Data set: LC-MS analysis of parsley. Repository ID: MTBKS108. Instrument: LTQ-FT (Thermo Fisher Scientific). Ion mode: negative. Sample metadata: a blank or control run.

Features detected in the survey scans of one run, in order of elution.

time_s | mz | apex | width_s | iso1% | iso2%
4954 | 285.2070 | 1.3e3 | 31 | - | -
4954 | 313.2383 | 1.0e3 | 31 | - | -
4956 | 251.0714 | 2.5e3 | 97 | - | -
4956 | 404.2554 | 1.3e3 | 199 | - | -
4956 | 485.2828 | 7.6e2 | 53 | - | -
4956 | 805.5091 | 7.0e2 | 47 | - | -
4956 | 343.2669 | 6.9e2 | 28 | - | -
4956 | 425.1807 | 6.9e2 | 20 | - | -
4959 | 467.2319 | 1.1e3 | 61 | - | -
4959 | 520.0883 | 1.0e3 | 53 | - | -
4962 | 395.2389 | 1.0e3 | 20 | - | -
4962 | 454.2744 | 1.0e3 | 47 | - | -
4962 | 960.9716 | 1.0e3 | 53 | - | -
4965 | 690.9222 | 2.1e3 | 25 | - | -
4965 | 789.6277 | 1.6e3 | 33 | - | -
4965 | 614.1229 | 1.0e3 | 20 | - | -
4968 | 448.5415 | 1.1e3 | 511 | - | -
4968 | 280.9828 | 8.8e2 | 39 | - | -
4968 | 243.1966 | 8.5e2 | 25 | - | -
4968 | 425.1914 | 8.1e2 | 17 | - | -
4970 | 311.2224 | 8.8e2 | 31 | - | -
4973 | 413.2307 | 9.3e2 | 75 | - | -
4973 | 670.7161 | 6.8e2 | 47 | - | -
4979 | 690.8998 | 2.3e3 | 25 | - | -
4979 | 789.6012 | 1.7e3 | 25 | - | -
4979 | 1105.4216 | 1.6e3 | 11 | - | -
4979 | 229.1810 | 1.5e3 | 36 | - | -
4979 | 368.4846 | 7.7e2 | 17 | - | -
4981 | 552.7087 | 8.7e2 | 14 | - | -
4981 | 521.2199 | 7.1e2 | 31 | - | -
4984 | 420.2422 | 1.1e3 | 69 | - | -
4984 | 517.5964 | 7.4e2 | 42 | - | -
4987 | 392.9765 | 1.8e3 | 19 | - | -
4987 | 417.2312 | 1.3e3 | 61 | - | -
4987 | 1265.9850 | 1.2e3 | 28 | - | -
4987 | 520.0898 | 9.8e2 | 36 | - | -
4990 | 690.9352 | 2.5e3 | 19 | - | -
4990 | 1105.4765 | 2.0e3 | 19 | - | -
4990 | 518.0928 | 1.5e3 | 69 | - | -
4990 | 412.9825 | 7.1e2 | 25 | - | -
4993 | 407.2653 | 1.6e3 | 50 | - | -
4993 | 353.2151 | 1.3e3 | 44 | - | -
4993 | 921.2366 | 1.1e3 | 25 | - | -
4993 | 325.1533 | 8.8e2 | 28 | - | -
4993 | 532.1301 | 7.5e2 | 53 | - | -
4993 | 1346.4177 | 6.9e2 | 22 | - | -
4995 | 1381.8332 | 2.1e3 | 19 | - | -
4995 | 690.9640 | 1.2e3 | 47 | - | -
4995 | 452.2322 | 8.3e2 | 61 | - | -
4995 | 527.0751 | 8.1e2 | 142 | - | -
4995 | 368.5021 | 7.9e2 | 33 | - | -
4995 | 251.2518 | 7.6e2 | 14 | - | -
4998 | 313.2384 | 9.8e2 | 30 | - | -
4998 | 424.2734 | 8.2e2 | 120 | - | -
5001 | 375.2569 | 1.5e3 | 92 | - | -
5001 | 417.2314 | 1.2e3 | 31 | - | -
5001 | 957.1342 | 9.0e2 | 11 | - | -
5001 | 329.2329 | 8.5e2 | 58 | - | -
5001 | 436.2447 | 8.2e2 | 28 | - | -
5001 | 425.1823 | 8.2e2 | 28 | - | -
5004 | 229.1810 | 2.3e3 | 30 | - | -
5004 | 331.2309 | 1.4e3 | 86 | - | -
5004 | 393.2231 | 1.3e3 | 108 | - | -
5004 | 329.2332 | 1.0e3 | 44 | - | -
5004 | 425.1880 | 7.8e2 | 22 | - | -
5006 | 789.6249 | 1.7e3 | 14 | - | -
5006 | 520.0897 | 1.1e3 | 22 | - | -
5006 | 368.4963 | 8.6e2 | 22 | - | -
5006 | 394.8184 | 7.2e2 | 33 | - | -
5009 | 315.2538 | 1.8e3 | 19 | - | -
5009 | 407.2652 | 1.6e3 | 28 | - | -
5009 | 359.2621 | 1.3e3 | 75 | - | -
5009 | 343.2665 | 7.6e2 | 22 | - | -
5009 | 299.8196 | 7.1e2 | 69 | - | -
5012 | 1118.8839 | 9.5e2 | 130 | - | -
5015 | 449.9442 | 9.9e2 | 153 | - | -
5017 | 789.5956 | 1.4e3 | 31 | - | -
5017 | 552.7164 | 1.4e3 | 17 | - | -
5017 | 339.2360 | 1.3e3 | 80 | - | -
5017 | 392.2917 | 1.1e3 | 106 | - | -
5017 | 315.2540 | 1.0e3 | 28 | - | -
5017 | 690.8818 | 8.9e2 | 33 | - | -
5017 | 517.4716 | 8.2e2 | 119 | - | -
5020 | 690.9056 | 1.9e3 | 20 | - | -
5020 | 330.9796 | 1.2e3 | 86 | - | -
5020 | 368.4853 | 9.8e2 | 25 | - | -
5020 | 502.4662 | 9.1e2 | 17 | - | -
5020 | 425.1746 | 8.4e2 | 53 | - | -
5020 | 325.1345 | 8.1e2 | 17 | - | -
5020 | 271.2277 | 7.7e2 | 22 | - | -
5023 | 614.1398 | 2.0e3 | 17 | - | -
5023 | 345.4552 | 8.3e2 | 19 | - | -
5023 | 368.4912 | 7.9e2 | 31 | - | -
5026 | 690.9115 | 2.0e3 | 19 | - | -
5026 | 789.6097 | 1.5e3 | 14 | - | -
5026 | 425.2124 | 9.5e2 | 78 | - | -
5029 | 1105.4373 | 1.5e3 | 28 | - | -
5029 | 368.9764 | 1.0e3 | 31 | - | -
5029 | 251.2481 | 9.0e2 | 36 | - | -
5029 | 412.9661 | 8.1e2 | 39 | - | -
5034 | 359.2621 | 1.3e3 | 17 | - | -
5034 | 225.0616 | 8.1e2 | 61 | - | -
5034 | 805.5086 | 7.9e2 | 56 | - | -
5040 | 614.1850 | 1.4e3 | 11 | - | -
5040 | 538.0957 | 1.2e3 | 22 | - | -
5040 | 425.1953 | 9.2e2 | 19 | - | -
5042 | 297.8222 | 6.9e2 | 89 | - | -
5045 | 405.2677 | 2.3e3 | 108 | - | -
5045 | 1105.4715 | 1.5e3 | 17 | - | -
5045 | 518.0926 | 1.5e3 | 83 | - | -
5045 | 502.4967 | 1.4e3 | 31 | - | -
5045 | 345.4678 | 1.3e3 | 50 | - | -
5045 | 368.4988 | 1.1e3 | 33 | - | -
5045 | 425.1875 | 1.0e3 | 42 | - | -
5045 | 394.8197 | 9.1e2 | 17 | - | -
5045 | 460.6177 | 8.7e2 | 42 | - | -
5045 | 413.2307 | 8.0e2 | 28 | - | -
5048 | 620.1805 | 8.0e2 | 89 | - | -
5048 | 830.4175 | 7.2e2 | 58 | - | -
5051 | 789.6267 | 1.9e3 | 17 | - | -
5051 | 520.0913 | 1.1e3 | 83 | - | -
5051 | 921.2254 | 1.1e3 | 28 | - | -
5054 | 243.1599 | 1.2e3 | 14 | - | -
5054 | 379.2437 | 7.7e2 | 20 | - | -
5054 | 855.4912 | 7.5e2 | 92 | - | -
5056 | 251.0714 | 2.3e3 | 70 | - | -
5056 | 454.2740 | 1.2e3 | 36 | - | -
5056 | 472.9671 | 9.1e2 | 33 | - | -
5056 | 431.2409 | 6.9e2 | 28 | - | -
5059 | 329.2330 | 9.8e2 | 56 | - | -
5062 | 552.7234 | 2.0e3 | 11 | - | -
5062 | 375.2570 | 1.5e3 | 31 | - | -
5062 | 339.2358 | 1.3e3 | 61 | - | -
5062 | 368.4862 | 9.1e2 | 11 | - | -
5062 | 828.5750 | 7.2e2 | 28 | - | -
5065 | 552.7335 | 2.4e3 | 28 | - | -
5065 | 789.6173 | 1.9e3 | 39 | - | -
5065 | 1381.7959 | 1.9e3 | 14 | - | -
5065 | 502.4899 | 1.4e3 | 47 | - | -
5065 | 345.4621 | 1.2e3 | 11 | - | -
5065 | 368.4944 | 1.2e3 | 22 | - | -
5065 | 394.8138 | 9.9e2 | 45 | - | -
5065 | 299.2590 | 8.2e2 | 108 | - | -
5068 | 688.5807 | 8.3e2 | 50 | - | -
5073 | 552.7573 | 2.1e3 | 28 | - | -
5073 | 345.4747 | 1.3e3 | 22 | - | -
5073 | 960.9690 | 9.1e2 | 136 | - | -
5073 | 485.2824 | 7.2e2 | 22 | - | -
5073 | 517.4711 | 7.2e2 | 33 | - | -
5073 | 422.2583 | 7.2e2 | 50 | - | -
5073 | 532.1302 | 6.9e2 | 42 | - | -
5076 | 1105.4822 | 1.8e3 | 19 | - | -
5076 | 536.0987 | 1.5e3 | 128 | - | -
5076 | 389.2362 | 1.3e3 | 64 | - | -
5076 | 517.5955 | 7.8e2 | 75 | - | -
5076 | 619.4250 | 7.6e2 | 17 | - | -
5081 | 368.4961 | 1.2e3 | 47 | - | -
5081 | 425.1910 | 8.9e2 | 67 | - | -
5081 | 263.2158 | 7.3e2 | 36 | - | -
5084 | 614.1499 | 2.4e3 | 22 | - | -
5084 | 552.7328 | 1.9e3 | 19 | - | -
5084 | 345.4627 | 9.0e2 | 14 | - | -
5084 | 564.2811 | 7.5e2 | 25 | - | -
5087 | 454.2740 | 1.1e3 | 33 | - | -
5090 | 789.6366 | 2.0e3 | 39 | - | -
5090 | 251.0713 | 1.8e3 | 92 | - | -
5090 | 592.9868 | 7.9e2 | 14 | - | -
5090 | 620.1805 | 7.4e2 | 44 | - | -
5090 | 799.5333 | 7.1e2 | 59 | - | -
5093 | 749.4295 | 1.0e3 | 58 | - | -
5093 | 399.2514 | 7.9e2 | 64 | - | -
5095 | 407.2653 | 1.8e3 | 97 | - | -
5095 | 368.5021 | 1.3e3 | 36 | - | -
5095 | 345.4703 | 1.2e3 | 17 | - | -
5095 | 467.2318 | 1.2e3 | 33 | - | -
5095 | 271.2278 | 9.5e2 | 81 | - | -
5095 | 450.2259 | 6.9e2 | 61 | - | -
5098 | 243.1604 | 9.3e2 | 28 | - | -
5101 | 438.2527 | 2.2e3 | 156 | - | -
5104 | 412.2367 | 8.7e2 | 22 | - | -
5104 | 419.2470 | 7.8e2 | 19 | - | -
5104 | 785.4537 | 7.8e2 | 20 | - | -
5107 | 313.2383 | 1.3e3 | 92 | - | -
5107 | 580.9637 | 1.2e3 | 28 | - | -
5107 | 341.2514 | 1.2e3 | 14 | - | -
5107 | 522.9645 | 9.0e2 | 28 | - | -
5107 | 531.2480 | 8.4e2 | 28 | - | -
5107 | 483.3992 | 7.2e2 | 22 | - | -
5107 | 345.4567 | 7.1e2 | 56 | - | -
5107 | 481.9964 | 7.0e2 | 17 | - | -
5107 | 521.0951 | 6.9e2 | 17 | - | -
5109 | 837.2167 | 9.6e2 | 156 | - | -
5109 | 611.9557 | 8.8e2 | 39 | - | -
5109 | 425.1837 | 6.9e2 | 28 | - | -
5112 | 552.7288 | 2.0e3 | 22 | - | -
5112 | 1381.7764 | 1.7e3 | 14 | - | -
5112 | 502.4817 | 1.4e3 | 25 | - | -
5112 | 368.4839 | 7.6e2 | 14 | - | -
5112 | 431.2410 | 7.1e2 | 22 | - | -
5115 | 422.2658 | 2.5e3 | 136 | - | -
5115 | 614.1392 | 2.5e3 | 28 | - | -
5115 | 1105.4315 | 1.8e3 | 25 | - | -
5115 | 565.6120 | 8.3e2 | 86 | - | -
5115 | 460.6086 | 8.0e2 | 45 | - | -
5115 | 515.8636 | 7.9e2 | 56 | - | -
5118 | 521.2210 | 9.4e2 | 92 | - | -
5120 | 389.2363 | 1.3e3 | 14 | - | -
5123 | 368.4888 | 6.9e2 | 50 | - | -
5126 | 1381.8302 | 1.9e3 | 31 | - | -
5126 | 516.8522 | 1.0e3 | 95 | - | -
5126 | 424.2738 | 7.0e2 | 61 | - | -
5129 | 413.2308 | 1.3e3 | 139 | - | -
5129 | 616.8548 | 7.2e2 | 22 | - | -
5131 | 339.2360 | 1.6e3 | 86 | - | -
5131 | 243.1966 | 1.1e3 | 61 | - | -
5131 | 417.2315 | 7.6e2 | 22 | - | -
5134 | 676.6037 | 8.5e2 | 31 | - | -
5137 | 325.1358 | 1.1e3 | 47 | - | -
5137 | 420.2425 | 7.7e2 | 33 | - | -
5137 | 805.5081 | 7.0e2 | 39 | - | -
5140 | 580.9638 | 2.1e3 | 86 | - | -
5140 | 329.2332 | 1.2e3 | 108 | - | -
5140 | 517.2235 | 1.0e3 | 122 | - | -
5140 | 390.2760 | 9.7e2 | 75 | - | -
5140 | 481.9963 | 7.3e2 | 14 | - | -
5143 | 789.6463 | 1.8e3 | 28 | - | -
5143 | 1105.4907 | 1.7e3 | 14 | - | -
5143 | 375.2933 | 1.1e3 | 156 | - | -
5143 | 381.2595 | 1.1e3 | 78 | - | -
5143 | 330.9795 | 9.5e2 | 72 | - | -
5143 | 368.5047 | 9.3e2 | 33 | - | -
5143 | 563.2501 | 9.2e2 | 14 | - | -
5143 | 371.2255 | 9.0e2 | 17 | - | -
5145 | 429.2450 | 1.5e3 | 20 | - | -
5145 | 345.4674 | 1.0e3 | 11 | - | -
5145 | 745.5457 | 8.1e2 | 36 | - | -
5145 | 460.6159 | 7.5e2 | 100 | - | -
5145 | 263.2127 | 7.0e2 | 33 | - | -
5148 | 614.1772 | 2.3e3 | 25 | - | -
5148 | 552.7597 | 2.0e3 | 31 | - | -
5148 | 299.2588 | 1.1e3 | 33 | - | -
5148 | 392.2916 | 8.9e2 | 58 | - | -
5148 | 358.2499 | 8.8e2 | 39 | - | -
5151 | 331.2488 | 1.7e3 | 250 | - | -
5151 | 343.2671 | 7.9e2 | 47 | - | -
5157 | 451.2913 | 7.8e2 | 53 | - | -
5159 | 445.2400 | 7.5e2 | 14 | - | -
5159 | 399.2512 | 7.1e2 | 92 | - | -
5159 | 517.8443 | 6.9e2 | 36 | - | -
5162 | 515.1500 | 1.0e3 | 28 | - | -
5165 | 313.2382 | 1.5e3 | 31 | - | -
5165 | 502.4895 | 1.5e3 | 45 | - | -
5165 | 243.1964 | 1.3e3 | 45 | - | -
5165 | 921.2036 | 1.2e3 | 17 | - | -
5165 | 368.4915 | 1.1e3 | 25 | - | -
5165 | 957.1342 | 9.7e2 | 106 | - | -
5165 | 325.1394 | 9.2e2 | 39 | - | -
5165 | 394.8097 | 8.3e2 | 22 | - | -
5165 | 449.3818 | 7.5e2 | 33 | - | -
5168 | 1381.7823 | 2.0e3 | 28 | - | -
5168 | 405.2677 | 2.0e3 | 47 | - | -
5168 | 789.6099 | 1.8e3 | 45 | - | -
5168 | 429.2438 | 1.7e3 | 42 | - | -
5168 | 251.0713 | 1.5e3 | 86 | - | -
5168 | 345.4529 | 7.7e2 | 17 | - | -
5170 | 339.2359 | 1.3e3 | 56 | - | -
5170 | 394.8016 | 8.2e2 | 25 | - | -
5170 | 368.4803 | 7.7e2 | 31 | - | -
5173 | 443.2236 | 1.9e3 | 292 | - | -
5173 | 502.4927 | 1.4e3 | 19 | - | -
5173 | 417.2313 | 9.4e2 | 47 | - | -
5173 | 408.2680 | 7.4e2 | 56 | - | -
5179 | 299.8196 | 6.9e2 | 117 | - | -
5182 | 559.8890 | 1.0e3 | 768 | - | -
5182 | 894.9439 | 7.8e2 | 19 | - | -
5182 | 263.2131 | 7.7e2 | 28 | - | -
5182 | 347.2437 | 7.4e2 | 100 | - | -
5184 | 552.7321 | 2.1e3 | 47 | - | -
5184 | 502.4792 | 1.5e3 | 22 | - | -
5184 | 368.4872 | 1.2e3 | 22 | - | -
5184 | 345.4582 | 1.1e3 | 58 | - | -
5184 | 602.1700 | 7.9e2 | 47 | - | -
5187 | 521.0962 | 8.0e2 | 78 | - | -
5190 | 435.2418 | 2.1e3 | 72 | - | -
5190 | 752.5323 | 1.3e3 | 28 | - | -
5190 | 481.5662 | 8.7e2 | 114 | - | -
5190 | 670.7142 | 7.8e2 | 42 | - | -
5190 | 963.5450 | 6.9e2 | 22 | - | -
5193 | 614.1687 | 1.7e3 | 33 | - | -
5193 | 454.2740 | 1.4e3 | 86 | - | -
5193 | 552.7545 | 1.3e3 | 17 | - | -
5193 | 271.2276 | 1.1e3 | 84 | - | -
5193 | 844.0949 | 9.4e2 | 245 | - | -
5193 | 425.2119 | 9.1e2 | 33 | - | -
5196 | 1381.8743 | 1.6e3 | 14 | - | -
5196 | 475.2130 | 7.6e2 | 72 | - | -
5196 | 517.8438 | 7.4e2 | 20 | - | -
5198 | 407.2653 | 2.0e3 | 92 | - | -
5198 | 467.2319 | 1.2e3 | 114 | - | -
5198 | 482.3195 | 6.9e2 | 31 | - | -
5201 | 313.2382 | 1.3e3 | 53 | - | -
5201 | 425.1858 | 1.2e3 | 42 | - | -
5201 | 325.1436 | 1.2e3 | 58 | - | -
5201 | 559.4518 | 8.4e2 | 25 | - | -
5201 | 481.9965 | 8.3e2 | 25 | - | -
5207 | 425.2133 | 1.8e3 | 19 | - | -
5207 | 424.2734 | 9.0e2 | 22 | - | -
5207 | 745.5440 | 8.7e2 | 42 | - | -
5209 | 435.2417 | 2.1e3 | 11 | - | -
5209 | 330.9796 | 1.1e3 | 33 | - | -
5209 | 325.1517 | 8.4e2 | 31 | - | -
5212 | 690.9500 | 2.5e3 | 28 | - | -
5212 | 552.7616 | 2.0e3 | 31 | - | -
5212 | 425.2048 | 9.4e2 | 25 | - | -
5212 | 501.0171 | 7.2e2 | 25 | - | -
5215 | 380.9766 | 1.3e3 | 100 | - | -
5215 | 358.2497 | 1.0e3 | 36 | - | -
5215 | 520.0903 | 7.5e2 | 131 | - | -
5218 | 482.2118 | 8.7e2 | 61 | - | -
5218 | 502.4803 | 8.7e2 | 28 | - | -
5218 | 563.5444 | 8.0e2 | 78 | - | -
5221 | 502.4961 | 1.3e3 | 92 | - | -
5221 | 569.3326 | 1.1e3 | 36 | - | -
5221 | 325.1462 | 8.8e2 | 67 | - | -
5223 | 690.9297 | 2.6e3 | 31 | - | -
5223 | 789.6309 | 1.9e3 | 31 | - | -
5223 | 425.1904 | 1.1e3 | 17 | - | -
5223 | 565.6106 | 9.3e2 | 167 | - | -
5223 | 460.6220 | 8.5e2 | 19 | - | -
5223 | 449.3818 | 8.4e2 | 33 | - | -
5223 | 257.2120 | 7.5e2 | 50 | - | -
5223 | 451.2913 | 6.8e2 | 17 | - | -
5226 | 375.2567 | 1.1e3 | 33 | - | -
5226 | 371.2257 | 8.5e2 | 136 | - | -
5226 | 368.4881 | 7.2e2 | 28 | - | -
5226 | 894.9437 | 7.2e2 | 19 | - | -
5226 | 450.2256 | 6.8e2 | 33 | - | -
5229 | 470.2426 | 1.4e3 | 133 | - | -
5229 | 339.2360 | 1.3e3 | 36 | - | -
5229 | 345.2283 | 8.5e2 | 36 | - | -
5229 | 963.5450 | 6.8e2 | 50 | - | -
5232 | 552.7160 | 1.7e3 | 19 | - | -
5232 | 789.5980 | 1.3e3 | 25 | - | -
5232 | 502.4718 | 1.0e3 | 28 | - | -
5232 | 804.5661 | 9.9e2 | 111 | - | -
5232 | 921.1927 | 9.8e2 | 19 | - | -
5232 | 368.4803 | 7.8e2 | 17 | - | -
5232 | 483.1838 | 7.1e2 | 53 | - | -
5232 | 345.4531 | 6.8e2 | 28 | - | -
5234 | 439.2730 | 1.1e3 | 17 | - | -
5237 | 552.7357 | 2.4e3 | 19 | - | -
5237 | 789.6131 | 1.8e3 | 22 | - | -
5237 | 502.4882 | 1.6e3 | 67 | - | -
5237 | 453.2524 | 1.1e3 | 236 | - | -
5237 | 394.8101 | 9.4e2 | 14 | - | -
5237 | 460.6144 | 8.5e2 | 22 | - | -
5240 | 552.7288 | 2.1e3 | 42 | - | -
5240 | 1105.4463 | 1.9e3 | 22 | - | -
5240 | 405.2676 | 1.8e3 | 75 | - | -
5240 | 518.0927 | 1.3e3 | 164 | - | -
5240 | 454.2743 | 1.3e3 | 53 | - | -
5240 | 921.2112 | 1.2e3 | 22 | - | -
5240 | 368.4910 | 1.1e3 | 19 | - | -
5240 | 481.5656 | 7.7e2 | 28 | - | -
5240 | 232.9244 | 7.5e2 | 50 | - | -
5240 | 521.0954 | 7.0e2 | 17 | - | -
5240 | 559.0175 | 6.9e2 | 22 | - | -
5243 | 456.2632 | 1.1e3 | 142 | - | -
5243 | 394.8143 | 9.6e2 | 39 | - | -
5243 | 425.1785 | 8.4e2 | 36 | - | -
5246 | 299.2589 | 1.3e3 | 111 | - | -
5251 | 251.0713 | 1.3e3 | 72 | - | -
5251 | 513.2374 | 6.8e2 | 42 | - | -
5254 | 552.7462 | 2.3e3 | 25 | - | -
5254 | 1105.4726 | 1.8e3 | 31 | - | -
5254 | 921.2332 | 1.3e3 | 28 | - | -
5254 | 688.5801 | 9.7e2 | 83 | - | -
5254 | 559.4532 | 7.2e2 | 33 | - | -
5257 | 690.9246 | 2.6e3 | 19 | - | -
5257 | 1118.8827 | 9.7e2 | 195 | - | -
5257 | 958.4116 | 7.8e2 | 33 | - | -
5257 | 451.2914 | 7.3e2 | 44 | - | -
5257 | 532.1303 | 7.2e2 | 14 | - | -
5259 | 957.1358 | 1.0e3 | 158 | - | -
5262 | 375.2570 | 9.6e2 | 58 | - | -
5262 | 330.9797 | 8.3e2 | 42 | - | -
5262 | 510.4957 | 7.8e2 | 64 | - | -
5265 | 397.1078 | 1.0e3 | 36 | - | -
5265 | 538.0958 | 8.8e2 | 31 | - | -
5265 | 368.5056 | 7.8e2 | 19 | - | -
5265 | 345.4733 | 7.6e2 | 14 | - | -
5268 | 690.9631 | 1.2e3 | 31 | - | -
5268 | 799.5340 | 8.0e2 | 81 | - | -
5268 | 502.5186 | 7.3e2 | 19 | - | -
5271 | 552.7655 | 2.6e3 | 19 | - | -
5271 | 1381.8577 | 2.0e3 | 22 | - | -
5271 | 329.2332 | 1.3e3 | 75 | - | -
5271 | 516.7297 | 1.0e3 | 106 | - | -
5271 | 280.9829 | 7.0e2 | 86 | - | -
5273 | 490.1293 | 1.5e3 | 11 | - | -
